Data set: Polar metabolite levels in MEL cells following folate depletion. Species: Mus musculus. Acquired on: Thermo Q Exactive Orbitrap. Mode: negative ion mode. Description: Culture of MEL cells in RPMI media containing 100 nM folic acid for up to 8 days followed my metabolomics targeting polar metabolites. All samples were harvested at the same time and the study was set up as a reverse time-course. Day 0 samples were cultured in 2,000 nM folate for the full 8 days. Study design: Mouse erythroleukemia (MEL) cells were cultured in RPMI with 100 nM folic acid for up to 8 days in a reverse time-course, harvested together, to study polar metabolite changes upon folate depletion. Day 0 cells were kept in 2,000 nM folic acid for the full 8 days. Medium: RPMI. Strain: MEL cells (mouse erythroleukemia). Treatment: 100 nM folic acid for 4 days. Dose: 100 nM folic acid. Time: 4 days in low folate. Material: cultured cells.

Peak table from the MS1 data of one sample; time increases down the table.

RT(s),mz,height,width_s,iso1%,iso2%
728,362.052,5.6e4,9,-,-
728,137.025,4.4e4,51,-,-
728,90.028,3.8e4,21,-,-
731,87.009,4.9e5,12,-,-
731,360.972,4.6e5,21,-,-
731,302.967,2.6e5,14,-,-
731,421.961,2.2e5,9,30,-
731,158.926,1.9e5,16,-,-
731,144.981,1.5e5,16,-,-
731,392.905,1.3e5,16,-,-
731,822.963,1.1e5,12,-,-
731,580.931,1.0e5,12,-,-
731,844.943,1.0e5,9,-,-
731,122.025,9.6e4,90,-,-
731,376.936,8.6e4,9,-,-
731,241.013,8.0e4,12,-,-
731,138.981,7.0e4,16,-,-
731,380.959,7.0e4,12,-,-
733,191.010,4.6e5,12,11,-
733,436.958,4.2e5,14,-,-
733,138.971,1.4e5,21,-,-
733,335.990,1.3e5,19,-,-
733,211.002,1.3e5,19,-,-
733,264.953,1.2e5,26,-,-
733,196.932,1.1e5,12,-,-
733,169.493,9.9e4,16,-,-
733,176.917,9.4e4,9,-,-
733,97.960,4.6e4,9,-,-
733,127.040,3.1e4,9,-,-
735,98.956,3.8e5,14,-,-
735,217.017,3.7e5,19,-,-
735,118.942,3.5e5,14,-,-
735,295.997,2.4e5,19,-,-
735,246.978,1.9e5,14,-,-
735,296.991,1.5e5,21,-,-
735,409.045,1.4e5,14,-,-
735,437.926,1.2e5,16,-,-
735,152.918,1.1e5,14,-,-
735,374.042,1.0e5,16,-,-
735,363.036,9.1e4,12,-,-
735,191.002,8.9e4,16,-,-
735,195.927,7.9e4,12,-,-
735,388.936,6.7e4,12,-,-
735,127.898,5.8e4,118,-,-
735,126.989,4.2e4,12,-,-
738,212.990,5.3e5,16,12,20
738,375.039,3.3e5,16,14,-
738,213.002,3.2e5,19,-,-
738,76.970,2.9e5,173,-,-
738,231.000,1.7e5,16,-,-
738,390.038,1.4e5,12,-,-
738,216.020,1.3e5,16,-,-
738,310.970,9.4e4,9,-,-
738,95.006,8.6e4,12,-,-
738,458.940,8.0e4,14,-,-
738,406.994,7.1e4,14,-,-
738,130.999,6.0e4,16,-,-
738,552.999,4.8e4,14,-,-
738,102.020,4.6e4,44,-,-
738,234.984,4.4e4,14,-,-
738,228.976,4.1e4,19,-,-
738,169.012,3.1e4,9,-,-
740,191.090,1.7e5,23,-,-
740,125.900,8.8e4,9,-,-
740,228.967,8.6e4,16,-,-
740,296.999,8.4e4,26,-,-
740,463.005,8.1e4,16,-,-
740,232.989,6.2e4,9,-,-
740,358.056,6.0e4,12,-,-
740,82.030,3.1e4,12,-,-
740,166.015,3.0e4,71,-,-
742,205.036,8.5e4,16,-,-
742,168.013,4.2e4,51,-,-
742,244.060,2.6e4,12,-,-
745,183.997,3.1e5,16,-,-
745,365.037,1.5e5,19,-,-
745,190.934,1.3e5,23,-,-
745,493.455,5.9e4,12,-,-
745,160.062,3.1e4,35,-,-
747,503.962,2.7e5,13,-,-
747,252.469,2.2e5,16,-,-
747,260.475,1.6e5,14,-,-
747,390.983,1.4e5,21,-,-
747,301.532,1.4e5,16,-,-
747,264.976,7.3e4,9,-,-
747,521.959,6.7e4,12,-,-
747,230.530,6.7e4,9,-,-
747,519.926,6.5e4,14,-,-
747,541.907,5.1e4,14,-,-
747,462.069,4.9e4,12,-,-
747,626.057,4.0e4,16,-,-
747,511.942,3.9e4,8,-,-
747,127.040,3.8e4,14,-,-
747,281.481,3.7e4,14,-,-
747,226.182,3.1e4,23,-,-
747,187.098,3.1e4,246,-,-
747,118.051,3.1e4,14,-,-
748,500.952,3.3e4,12,-,-
749,537.936,1.0e5,16,-,-
749,505.949,9.7e4,14,-,-
749,492.964,6.9e4,12,-,-
749,259.459,6.1e4,16,-,-
749,312.173,3.4e4,9,-,-
749,493.959,3.3e4,9,-,-
749,504.450,3.2e4,7,-,-
749,309.173,2.5e4,19,-,-
752,450.950,1.4e5,28,20,-
752,191.033,1.1e5,21,-,-
752,240.486,8.7e4,12,-,-
752,322.046,7.4e4,14,-,-
752,525.944,6.9e4,14,-,-
752,171.103,5.2e4,279,-,-
752,144.067,5.1e4,215,-,-
752,526.929,3.9e4,14,-,-
752,207.015,3.6e4,19,-,-
752,265.021,3.4e4,28,-,-
752,282.253,3.2e4,12,-,-
752,185.112,2.9e4,16,-,-
752,308.073,2.8e4,9,-,-
752,151.040,2.6e4,12,-,-
752,118.952,2.6e4,23,-,-
754,371.976,3.1e5,30,-,-
754,399.012,8.2e4,16,-,-
754,432.939,3.9e4,9,-,-
754,137.941,3.1e4,28,-,-
754,288.950,2.5e4,16,-,-
756,94.993,2.0e5,88,-,-
756,125.900,7.9e4,9,-,-
756,319.032,6.4e4,21,-,-
756,234.984,5.3e4,23,-,-
756,242.962,3.3e4,237,-,-
756,147.067,2.9e4,14,-,-
756,523.946,2.6e4,9,-,-
759,85.030,2.2e5,12,-,-
759,500.973,1.2e5,26,12,-
759,191.092,7.8e4,16,-,-
759,197.959,4.4e4,233,-,-
759,252.961,3.9e4,9,-,-
759,250.987,3.9e4,23,-,-
759,72.993,3.7e4,46,-,-
759,190.991,3.5e4,9,-,-
759,505.933,3.5e4,9,-,-
759,402.274,3.4e4,28,-,-
759,580.261,3.4e4,12,-,-
759,146.025,3.3e4,177,-,-
759,191.051,2.9e4,9,-,-
759,257.968,2.7e4,16,-,-
761,131.035,1.0e5,186,-,-
761,154.999,8.9e4,30,-,-
761,278.999,6.8e4,64,-,-
761,191.038,4.8e4,12,-,-
761,138.988,3.9e4,213,-,-
761,137.025,3.9e4,384,-,-
761,159.067,3.7e4,65,-,-
761,131.083,3.7e4,16,-,-
763,247.010,2.3e5,16,-,-
763,189.005,2.3e5,14,-,-
763,410.928,1.5e5,23,-,-
763,410.915,7.9e4,21,-,-
763,422.089,7.5e4,12,-,-
763,429.022,6.8e4,16,-,-
763,132.868,4.4e4,21,-,-
763,263.476,4.3e4,33,-,-
763,153.986,4.2e4,16,-,-
763,212.835,3.0e4,19,-,-
763,134.865,2.7e4,9,-,-
766,308.979,1.3e5,33,-,-
766,125.900,9.2e4,9,-,-
766,175.062,3.8e4,32,-,-
766,252.054,3.3e4,9,-,-
768,229.012,1.0e5,36,-,-
768,354.962,6.9e4,19,-,-
768,432.910,4.4e4,21,-,-
768,320.897,3.2e4,30,-,-
768,312.951,2.9e4,16,-,-
770,85.030,4.9e5,14,-,-
770,349.043,4.7e5,16,13,-
770,87.009,2.8e5,12,-,-
770,130.023,2.1e5,23,15,-
770,276.984,1.3e5,19,-,-
770,154.966,1.2e5,16,-,-
770,73.030,7.7e4,23,-,-
770,191.033,5.6e4,12,-,-
770,194.992,2.7e4,14,-,-
770,179.057,2.7e4,21,-,-
773,125.900,1.1e5,19,-,-
773,125.025,4.5e4,89,-,-
773,275.987,4.0e4,14,-,-
773,144.031,3.0e4,9,-,-
773,141.020,3.0e4,58,-,-
773,328.060,2.6e4,25,-,-
773,235.122,2.5e4,19,-,-
775,338.050,1.5e5,16,-,-
775,75.009,1.5e5,82,-,-
775,228.932,6.3e4,23,-,-
775,191.007,4.9e4,13,-,-
775,163.062,3.3e4,14,-,-
775,127.015,2.8e4,187,-,-
777,96.978,1.8e5,12,-,-
777,191.029,1.4e5,27,-,-
777,197.987,1.2e5,22,-,-
777,326.044,6.9e4,13,-,-
777,307.066,4.6e4,11,-,-
777,219.052,3.1e4,30,-,-
777,155.072,3.1e4,38,-,-
777,207.013,3.1e4,15,-,-
777,137.941,2.9e4,38,-,-
777,159.114,2.9e4,14,-,-
777,278.003,2.7e4,18,-,-
777,102.028,2.6e4,18,-,-
777,206.950,2.5e4,12,-,-
780,524.984,4.5e5,17,10,-
780,367.053,2.1e5,69,-,-
780,191.012,1.0e5,24,-,-
780,261.988,5.6e4,11,-,-
780,385.064,4.5e4,66,-,-
780,351.058,4.5e4,37,-,-
780,326.189,3.9e4,122,-,-
780,445.018,3.5e4,14,-,-
780,390.117,3.5e4,13,-,-
780,312.173,2.9e4,209,-,-
780,314.008,2.8e4,18,-,-
782,546.952,1.0e5,18,31,-
782,370.022,7.3e4,14,-,-
782,356.977,6.2e4,41,-,-
782,94.978,3.4e4,61,-,-
782,190.949,3.3e4,32,-,-
782,580.261,2.7e4,145,-,-
784,101.025,3.9e5,23,-,-
784,540.958,7.4e4,16,-,-
784,174.948,5.8e4,52,-,-
784,72.970,3.8e4,208,-,-
784,153.986,3.4e4,10,-,-
784,389.987,2.9e4,29,-,-
784,169.088,2.7e4,123,-,-
784,252.925,2.6e4,16,-,-
784,116.935,2.6e4,91,-,-
785,78.959,2.6e5,20,-,-
785,94.993,2.0e5,25,-,-
785,96.978,1.7e5,6,-,-
785,289.011,7.9e4,13,-,-
785,565.951,6.9e4,16,-,-
785,272.973,6.2e4,18,-,-
785,191.108,5.4e4,21,-,-
785,574.908,3.9e4,10,-,-
785,272.993,3.6e4,18,-,-
785,562.936,3.6e4,22,-,-
785,463.987,3.1e4,15,-,-
785,603.897,3.0e4,15,-,-
787,559.933,3.2e5,16,13,-
787,362.052,2.8e5,17,11,-
787,532.969,1.2e5,12,43,-
787,312.009,6.8e4,71,-,-
787,260.489,4.9e4,14,-,-
787,136.965,3.2e4,8,-,-
787,269.213,3.1e4,27,-,-
787,573.930,3.0e4,7,-,-
787,376.101,2.7e4,11,-,-
788,176.936,8.0e4,88,-,-
788,565.935,7.2e4,20,52,-
788,551.947,5.8e4,13,-,-
788,533.968,3.8e4,7,71,-
788,207.015,3.8e4,12,-,-
788,323.030,3.2e4,12,-,-
790,313.005,2.8e5,33,-,-
790,220.505,1.9e5,16,-,-
790,244.047,1.2e5,13,-,-
790,272.472,1.1e5,19,-,-
790,581.914,1.0e5,17,-,-
790,601.011,5.2e4,17,-,-
790,277.057,4.3e4,19,-,-
790,158.926,4.1e4,17,-,-
790,279.462,4.0e4,23,-,-
790,295.997,4.0e4,24,-,-
790,563.955,3.3e4,16,-,-
790,383.048,3.2e4,32,-,-
790,256.903,3.1e4,43,-,-
790,625.962,3.0e4,16,-,-
790,257.968,2.7e4,70,-,-
790,263.476,2.6e4,37,-,-
791,96.978,1.8e5,6,-,-
791,259.047,5.5e4,19,-,-
791,323.063,4.5e4,13,-,-
791,581.953,3.4e4,17,-,-
791,641.933,2.8e4,12,-,-
791,248.974,2.5e4,129,-,-
793,135.030,2.5e5,36,-,-
793,125.900,8.1e4,13,-,-
793,136.965,8.1e4,6,-,-
793,158.994,5.6e4,19,-,-
793,127.040,3.6e4,273,-,-
793,138.971,3.4e4,25,-,-
793,207.015,2.7e4,6,-,-
794,386.930,9.5e4,13,-,-
794,154.976,3.9e4,27,-,-
794,496.990,3.8e4,16,-,-
796,110.025,2.7e5,33,-,-
796,475.050,1.5e5,12,16,-
796,361.043,1.4e5,13,-,-
796,191.012,8.5e4,18,-,-
796,163.025,6.1e4,142,-,-
796,240.054,3.3e4,13,-,-
796,164.984,3.1e4,169,-,-
797,288.951,4.3e4,74,-,-
797,240.871,3.9e4,22,-,-
797,497.032,3.4e4,12,-,-
797,238.871,2.8e4,21,-,-
799,136.965,3.0e5,7,-,-
799,237.872,3.1e4,25,-,-
799,238.129,2.8e4,125,-,-
800,174.017,3.4e5,110,-,-
800,234.873,2.8e4,22,-,-
800,173.083,2.7e4,166,-,-
802,96.978,1.8e5,63,-,-
802,497.974,7.9e4,16,-,-
802,314.909,7.4e4,13,-,-
802,102.020,3.4e4,182,-,-
802,175.017,3.3e4,7,-,-
803,136.965,4.0e5,10,-,-
803,312.997,8.0e4,13,-,-
803,191.031,6.0e4,41,-,-
805,205.000,3.2e4,16,-,-
805,336.879,3.1e4,12,-,-
806,171.067,6.0e4,372,-,-
806,210.973,4.3e4,128,-,-
806,175.017,3.5e4,12,-,-
806,292.979,3.2e4,10,-,-
806,377.501,3.0e4,22,-,-
808,142.999,1.0e5,19,-,-
808,125.900,7.0e4,13,-,-
808,187.997,2.7e4,13,-,-
809,336.900,4.2e4,212,-,-
809,231.015,2.9e4,27,-,-
812,175.032,3.2e4,28,-,-
815,125.901,9.6e4,10,-,-
815,366.516,4.2e4,30,-,-
816,101.025,3.8e5,18,-,-
816,123.902,2.3e5,39,-,-
816,347.027,1.4e5,27,15,-
816,136.965,1.1e5,7,-,-
816,136.864,3.9e4,34,-,-
816,244.906,3.6e4,58,-,-
818,170.997,5.0e4,204,-,-
818,117.056,2.6e4,381,-,-
819,258.922,1.1e5,277,-,-
819,537.980,1.0e5,18,-,-
819,253.003,3.9e4,95,-,-
821,132.868,1.4e5,36,-,-
821,134.866,8.1e4,34,-,-
822,279.471,4.9e4,16,-,-
824,145.099,1.4e5,21,-,-
824,257.925,2.9e4,228,-,-
825,153.113,2.2e5,21,-,-
825,306.168,3.4e4,21,-,-
825,244.167,3.3e4,15,-,-
825,210.932,3.1e4,58,-,-
828,127.004,2.1e5,21,-,-
830,125.901,8.2e4,44,-,-
831,101.025,3.7e5,18,-,-
831,117.020,2.9e5,33,-,-
831,123.902,2.2e5,61,-,-
831,135.030,2.0e5,15,-,-
831,140.979,5.3e4,60,-,-
831,175.033,3.7e4,77,-,-
831,354.880,2.5e4,60,-,-
833,110.025,2.6e5,33,-,-
833,116.960,1.6e5,74,-,-
833,294.905,3.2e4,54,-,-
834,188.940,1.4e5,60,-,-
834,516.968,1.0e5,16,-,-
834,208.935,7.4e4,55,-,-
834,320.897,5.2e4,49,-,-
836,228.933,8.9e4,54,-,-
836,222.916,6.4e4,60,-,-
836,276.933,5.3e4,243,-,-
836,162.961,4.3e4,57,-,-
836,206.951,4.0e4,52,-,-
836,314.887,3.9e4,63,-,-
837,94.993,2.7e5,52,-,-
837,204.914,6.8e4,54,-,-
839,555.992,5.3e4,21,-,-
839,139.027,3.1e4,18,-,-
839,99.020,3.1e4,152,-,-
839,262.908,3.0e4,54,-,-
840,277.492,2.9e4,12,-,-
845,298.915,7.5e4,55,-,-
848,90.972,3.5e5,22,-,-
848,198.955,1.5e5,425,-,-
848,228.994,3.4e4,61,-,-
848,211.098,3.2e4,136,-,-
849,254.016,4.2e5,91,-,-
849,226.997,1.1e5,77,-,-
849,238.021,7.2e4,55,-,-
849,94.984,3.1e4,31,-,-
851,135.030,2.2e5,18,-,-
851,120.973,1.0e5,107,-,-
851,341.045,2.7e4,43,-,-
852,279.070,4.7e4,34,-,-
852,281.152,2.9e4,149,-,-
852,173.094,2.6e4,19,-,-
